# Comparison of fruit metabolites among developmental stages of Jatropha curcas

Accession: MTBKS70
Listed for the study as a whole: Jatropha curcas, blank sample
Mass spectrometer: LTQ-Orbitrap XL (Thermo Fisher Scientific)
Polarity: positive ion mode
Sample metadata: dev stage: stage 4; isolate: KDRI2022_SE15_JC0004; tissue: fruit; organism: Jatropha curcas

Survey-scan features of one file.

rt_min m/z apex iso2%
7.04 522.203 1.5e5 -
7.04 133.050 1.5e5 -
7.04 289.060 1.2e5 -
7.04 130.602 1.1e5 -
7.04 238.639 9.7e4 -
7.04 313.113 9.0e4 -
7.04 167.045 7.1e4 -
7.04 1123.679 5.5e4 -
7.04 335.095 5.1e4 -
7.04 294.264 4.6e4 -
7.06 230.990 4.4e5 -
7.06 217.118 3.8e5 -
7.06 447.171 3.7e5 -
7.06 325.043 3.1e5 -
7.06 485.127 2.7e5 -
7.06 210.061 2.5e5 -
7.06 315.129 2.3e5 -
7.06 309.040 1.9e5 -
7.06 314.108 1.9e5 -
7.06 219.098 1.9e5 -
7.06 464.197 1.7e5 -
7.06 229.082 1.5e5 -
7.06 335.038 1.4e5 -
7.06 357.129 1.3e5 -
7.06 118.050 1.3e5 -
7.06 337.090 1.2e5 -
7.06 645.164 1.2e5 -
7.06 497.148 1.2e5 -
7.06 158.081 1.1e5 -
7.06 187.108 1.1e5 -
7.06 316.160 1.1e5 -
7.06 353.066 6.6e4 -
7.06 132.102 5.8e4 -
7.06 423.090 4.5e4 -
7.09 165.076 5.1e5 -
7.09 170.056 5.1e5 -
7.09 178.107 5.0e5 -
7.09 323.097 4.8e5 -
7.09 300.129 4.8e5 -
7.09 339.092 4.7e5 -
7.09 244.093 4.4e5 -
7.09 683.143 4.4e5 -
7.09 129.102 4.3e5 -
7.09 177.076 4.3e5 -
7.09 305.087 4.2e5 -
7.09 249.072 4.0e5 -
7.09 356.119 3.9e5 -
7.09 310.150 3.8e5 -
7.09 285.118 3.5e5 -
7.09 275.070 3.4e5 -
7.09 145.061 3.4e5 -
7.09 287.076 3.3e5 -
7.09 124.039 3.1e5 -
7.09 175.060 3.1e5 -
7.09 204.123 2.9e5 -
7.09 219.086 2.8e5 -
7.09 189.076 2.7e5 -
7.09 278.124 2.5e5 -
7.09 174.040 2.5e5 -
7.09 645.188 2.5e5 -
7.09 131.070 2.4e5 -
7.09 377.048 2.3e5 -
7.09 277.103 2.1e5 -
7.09 627.177 2.1e5 -
7.09 444.171 2.0e5 -
7.09 211.081 2.0e5 -
7.09 161.045 1.9e5 -
7.09 164.092 1.9e5 -
7.09 179.055 1.8e5 -
7.09 193.034 1.8e5 -
7.09 222.097 1.8e5 -
7.09 178.071 1.8e5 -
7.09 200.139 1.8e5 -
7.09 107.070 1.7e5 -
7.09 178.053 1.7e5 -
7.09 245.077 1.7e5 -
7.09 308.145 1.7e5 -
7.09 624.235 1.6e5 -
7.09 149.081 1.6e5 -
7.09 479.140 1.6e5 -
7.09 233.042 1.5e5 -
7.09 291.130 1.5e5 -
7.09 112.051 1.5e5 -
7.09 211.012 1.4e5 -
7.09 326.108 1.4e5 -
7.09 354.140 1.3e5 -
7.09 203.103 1.3e5 -
7.09 208.082 1.3e5 -
7.09 857.278 1.2e5 -
7.09 157.050 1.2e5 -
7.09 368.155 1.2e5 -
7.09 299.134 1.1e5 -
7.09 457.155 1.1e5 -
7.09 465.101 1.1e5 -
7.09 230.006 9.6e4 -
7.09 609.167 9.6e4 -
7.09 162.076 8.0e4 -
7.09 103.039 7.9e4 -
7.09 159.065 7.5e4 -
7.09 212.113 6.9e4 -
7.09 915.283 6.6e4 -
7.09 255.050 6.0e4 -
7.09 402.161 5.8e4 -
7.09 304.085 5.5e4 -
7.09 217.070 5.2e4 -
7.09 279.071 5.0e4 -
7.12 344.134 4.7e5 -
7.12 135.029 4.2e5 -
7.12 797.256 2.5e5 -
7.12 269.123 2.4e5 -
7.12 174.113 2.3e5 -
7.12 192.123 2.3e5 -
7.12 321.058 2.3e5 -
7.12 123.055 1.8e5 -
7.12 351.092 1.8e5 -
7.12 233.113 1.7e5 -
7.12 173.092 1.5e5 -
7.12 360.140 1.5e5 -
7.12 259.022 1.4e5 -
7.12 286.150 1.4e5 -
7.12 186.076 1.2e5 -
7.12 256.139 1.2e5 -
7.12 143.034 1.1e5 -
7.12 239.113 1.0e5 -
7.12 240.071 9.8e4 -
7.12 205.071 9.2e4 -
7.12 812.267 9.1e4 -
7.12 206.048 8.8e4 -
7.12 221.066 8.7e4 -
7.12 261.001 6.9e4 -
7.12 113.060 6.2e4 -
7.12 114.091 5.8e4 -
7.12 517.138 4.9e4 -
7.15 127.039 5.1e5 -
7.15 220.118 4.9e5 -
7.15 148.061 4.8e5 -
7.15 130.086 4.4e5 -
7.15 188.092 3.9e5 -
7.15 346.125 2.4e5 -
7.15 197.048 2.4e5 -
7.15 233.077 1.7e5 -
7.15 130.050 1.7e5 -
7.15 308.081 1.4e5 -
7.15 316.139 9.0e4 -
7.15 342.140 8.9e4 -
7.15 268.103 8.7e4 -
7.15 277.069 8.0e4 -
7.15 269.050 7.6e4 -
7.15 289.032 7.5e4 -
7.15 503.161 6.2e4 -
7.15 262.092 6.1e4 -
7.15 216.087 6.0e4 -
7.15 199.241 4.5e4 -
7.15 242.106 4.4e4 -
7.18 1102.700 3.0e5 -
7.18 186.040 1.9e5 -
7.18 243.061 1.1e5 -
7.18 287.197 8.0e4 -
7.18 534.167 7.4e4 -
7.18 168.066 6.5e4 -
7.18 336.075 6.3e4 -
7.18 541.615 6.0e4 -
7.18 356.155 6.0e4 -
7.20 350.181 2.4e5 -
7.20 162.113 1.8e5 -
7.20 152.056 1.8e5 -
7.20 321.962 1.4e5 -
7.20 202.017 8.5e4 -
7.20 157.011 8.3e4 -
7.20 162.040 8.0e4 -
7.20 235.186 6.1e4 -
7.20 285.100 4.6e4 -
7.23 307.096 9.9e4 -
7.23 301.043 6.3e4 -
7.23 257.077 5.7e4 -
7.23 144.107 4.5e4 -
7.23 378.046 4.4e4 -
7.26 248.982 4.6e5 -
7.26 231.098 1.2e5 -
7.26 366.085 1.1e5 -
7.26 250.153 1.0e5 -
7.26 152.071 6.7e4 -
7.29 172.985 3.2e5 -
7.29 383.004 1.1e5 -
7.29 284.134 8.1e4 -
7.29 204.033 8.0e4 -
7.29 281.008 5.8e4 -
7.29 206.045 4.9e4 -
7.29 429.045 4.9e4 -
7.29 274.067 4.4e4 -
7.32 224.055 2.8e5 -
7.32 291.020 2.4e5 -
7.32 424.064 1.9e5 -
7.32 306.997 1.6e5 -
7.32 189.123 1.2e5 -
7.32 211.019 7.4e4 -
7.35 127.039 4.2e5 -
7.35 360.150 3.7e5 -
7.35 139.050 3.6e5 -
7.35 403.135 1.8e5 -
7.35 386.108 1.5e5 -
7.35 205.064 7.9e4 -
7.35 202.071 6.7e4 -
7.35 226.092 4.7e4 -
7.35 235.175 4.4e4 -
7.38 190.071 2.9e5 -
7.38 247.129 1.7e5 -
7.38 177.023 7.3e4 -
7.38 544.088 4.9e4 -
7.41 381.079 2.9e5 -
7.41 146.053 1.1e5 -
7.41 210.016 8.1e4 -
7.44 829.393 7.4e4 -
7.44 365.030 7.2e4 -
7.44 237.019 6.7e4 -
7.44 578.597 6.5e4 -
7.44 305.008 6.0e4 -
7.47 247.021 6.9e4 -
7.47 116.510 5.0e4 -
7.50 160.061 2.0e5 -
7.50 339.050 2.0e5 -
7.50 229.975 1.6e5 -
7.50 192.087 9.5e4 -
7.53 210.941 7.3e4 -
7.56 143.040 4.5e4 -
7.59 473.072 2.3e5 -
7.68 593.607 9.5e4 -
7.68 235.175 5.7e4 -
7.68 289.060 5.2e4 -
7.71 244.034 7.2e4 -
7.71 665.983 5.9e4 -
7.71 220.020 5.4e4 -
7.74 154.504 7.5e4 -
7.74 131.000 5.1e4 -
7.83 127.039 4.0e5 -
7.83 441.019 1.3e5 -
7.83 464.986 5.4e4 -
7.83 361.053 4.6e4 -
7.86 427.030 2.2e5 -
7.86 322.970 2.1e5 -
7.86 290.009 5.3e4 -
7.86 293.000 4.6e4 -
7.89 221.013 2.9e5 -
7.89 146.014 1.0e5 -
7.89 561.051 6.8e4 -
7.92 1146.755 1.8e5 -
7.92 239.051 1.1e5 -
7.92 545.944 7.7e4 -
7.92 263.087 4.7e4 -
7.95 351.014 3.9e5 -
7.98 436.342 1.4e5 -
7.98 593.272 1.2e5 -
7.98 128.018 9.7e4 -
7.98 178.993 9.1e4 -
7.98 183.005 6.5e4 -
7.98 284.018 5.7e4 -
7.98 176.998 4.9e4 -
8.01 127.039 4.6e5 -
8.01 1147.758 1.3e5 -
8.01 107.505 1.1e5 -
8.01 246.019 1.0e5 -
8.01 1123.678 6.8e4 -
8.01 128.071 6.5e4 -
8.01 235.186 6.4e4 -
8.01 235.175 5.3e4 -
8.07 265.050 1.9e5 -
8.07 206.066 9.3e4 -
8.07 321.040 5.2e4 -
8.10 553.595 4.8e4 -
8.14 250.998 4.4e4 -
8.17 363.014 1.5e5 -
8.17 169.013 1.3e5 -
8.20 187.024 2.8e5 -
8.20 250.092 1.2e5 -
8.20 812.420 1.2e5 -
8.20 223.003 4.9e4 -
8.23 177.034 3.4e5 -
8.23 154.086 1.7e5 -
8.23 227.016 1.6e5 -
8.23 205.034 1.3e5 -
8.23 251.016 8.3e4 -
8.23 294.264 4.7e4 -
8.26 201.993 2.3e5 -
8.26 834.909 6.7e4 -
8.26 411.700 5.3e4 -
8.29 150.058 2.4e5 -
8.29 113.023 7.3e4 -
8.29 178.977 4.7e4 -
8.32 177.034 3.5e5 -
8.32 169.013 1.5e5 -
8.32 1139.652 1.5e5 -
8.32 130.008 1.5e5 -
8.32 215.139 7.3e4 -
8.32 120.024 5.9e4 -
8.32 170.081 4.9e4 -
8.32 137.060 4.9e4 -
8.32 421.019 4.9e4 -
8.35 223.064 1.1e5 -
8.35 218.060 1.0e5 -
8.35 819.416 9.8e4 -
8.35 834.408 7.7e4 -
8.35 297.058 6.5e4 -
8.35 102.034 5.8e4 -
8.35 116.053 4.4e4 -
8.39 274.092 1.3e5 -
8.39 141.959 8.8e4 -
8.39 251.034 8.7e4 -
8.39 394.171 8.6e4 -
8.42 134.987 1.6e5 -
8.42 221.024 1.4e5 -
8.42 182.985 7.0e4 -
8.42 208.191 6.4e4 -
8.42 578.931 5.3e4 -
8.42 125.986 4.7e4 -
8.45 173.056 2.2e5 -
8.45 223.058 6.0e4 -
8.45 179.013 5.4e4 -
8.48 818.914 2.4e5 -
8.48 102.013 5.2e4 -
8.48 195.063 4.4e4 -
8.52 215.016 1.7e5 -
8.52 132.004 7.2e4 -
8.52 162.071 4.7e4 -
8.55 177.034 3.5e5 -
8.55 205.029 5.2e4 -
8.58 127.039 3.8e5 -
8.58 175.024 2.4e5 -
8.58 143.040 7.4e4 -
8.58 297.059 6.0e4 -
8.61 135.065 2.1e5 -
8.61 204.027 1.1e5 -
8.61 136.062 9.2e4 -
8.61 176.032 8.5e4 -
8.61 229.155 8.4e4 -
8.61 136.508 7.2e4 -
8.61 553.261 5.9e4 -
8.61 134.063 5.7e4 -
8.61 613.276 5.6e4 -
8.65 351.050 1.2e5 -
8.65 309.022 1.1e5 -
8.68 256.082 1.4e5 -
8.68 397.056 1.2e5 -
8.68 235.185 6.1e4 -
8.74 236.999 8.6e4 -
8.74 297.055 5.6e4 -
8.77 323.055 2.8e5 -
8.77 306.988 1.6e5 -
8.77 287.980 1.3e5 -
8.77 612.607 9.2e4 -
8.77 264.001 6.9e4 -
8.77 235.003 5.9e4 -
8.79 589.083 5.9e4 -
8.82 907.432 7.4e4 -
8.82 639.002 5.0e4 -
8.82 155.107 4.9e4 -
8.85 807.062 5.7e4 -
8.88 407.031 1.2e5 -
8.91 129.018 2.9e5 -
8.91 817.032 8.8e4 -
8.91 210.068 7.8e4 -
8.91 139.003 7.6e4 -
8.91 239.096 4.7e4 -
8.94 500.048 2.9e5 -
8.94 230.994 6.9e4 -
8.97 1101.696 3.7e5 -
8.97 437.973 1.4e5 -
8.97 906.931 1.2e5 -
8.97 596.062 7.7e4 -
8.97 211.058 5.0e4 -
8.97 210.071 4.9e4 -
8.97 230.986 4.9e4 -
8.97 403.091 4.8e4 -
9.00 438.981 3.1e5 14
9.00 157.013 2.4e5 -
9.00 599.058 1.9e5 -
9.00 210.064 1.1e5 -
9.00 1103.703 9.1e4 -
9.00 786.142 7.9e4 -
9.03 407.043 4.9e5 3
9.03 129.018 3.5e5 -
9.03 423.017 2.9e5 8
9.03 188.128 2.6e5 -
9.03 793.074 2.3e5 -
9.03 631.008 1.4e5 -
9.03 500.550 1.1e5 -
9.03 791.085 7.7e4 -
9.03 429.026 6.4e4 -
9.03 985.101 6.3e4 -
9.03 694.086 5.7e4 -
9.03 703.091 5.6e4 -
9.06 402.088 3.5e5 -
9.06 160.097 2.7e5 -
9.06 621.053 1.8e5 -
9.06 210.066 1.4e5 -
9.06 210.056 1.3e5 -
9.06 210.056 1.1e5 -
9.06 615.035 1.0e5 -
9.06 193.030 5.9e4 -
9.06 230.985 5.8e4 -
9.06 799.105 5.4e4 -
